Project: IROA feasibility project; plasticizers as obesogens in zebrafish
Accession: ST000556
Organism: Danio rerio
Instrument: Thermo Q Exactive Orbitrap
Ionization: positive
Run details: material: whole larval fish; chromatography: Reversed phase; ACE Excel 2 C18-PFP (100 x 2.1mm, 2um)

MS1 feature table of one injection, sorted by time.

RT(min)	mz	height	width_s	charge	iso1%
8.73	181.099	9.7e4	2	2	30
8.73	70.514	4.4e4	10	-	-
8.74	285.130	1.1e5	4	-	-
8.74	311.146	7.8e4	4	-	-
8.74	245.137	4.7e4	2	-	-
8.75	155.070	8.3e4	6	-	-
8.75	99.014	7.9e4	11	-	-
8.76	109.022	1.0e5	102	-	-
8.76	147.044	6.0e4	7	-	-
8.76	77.999	4.5e4	56	-	-
8.76	241.107	2.1e5	2	1	14
8.76	263.088	1.0e5	2	1	13
8.76	181.057	4.6e4	2	-	-
8.76	169.549	4.4e4	2	-	-
8.77	223.096	6.6e4	2	-	-
8.77	341.157	7.5e4	2	-	-
8.78	291.120	5.2e4	3	-	-
8.78	208.096	2.2e5	2	1	14
8.78	83.037	6.4e4	13	-	-
8.79	121.557	1.3e5	4	-	-
8.79	166.086	4.6e4	2	-	-
8.79	89.060	2.8e5	4	-	-
8.79	194.175	1.4e5	4	-	-
8.79	130.562	2.6e5	3	-	-
8.79	101.096	7.6e4	3	-	-
8.79	201.088	7.5e4	4	-	-
8.79	247.085	6.2e4	3	-	-
8.79	90.507	5.9e4	5	-	-
8.79	130.086	5.0e4	5	-	-
8.80	142.070	2.2e5	3	-	-
8.80	89.507	2.0e5	7	-	-
8.80	277.104	5.0e4	3	-	-
8.80	181.162	7.7e4	4	-	-
8.80	142.123	7.5e4	4	-	-
8.81	255.121	4.5e4	5	-	-
8.81	102.006	8.3e4	17	-	-
8.81	90.503	8.8e4	13	-	-
8.82	140.055	5.6e4	14	-	-
8.82	82.022	1.8e5	3	-	-
8.82	217.133	8.3e4	2	1	16
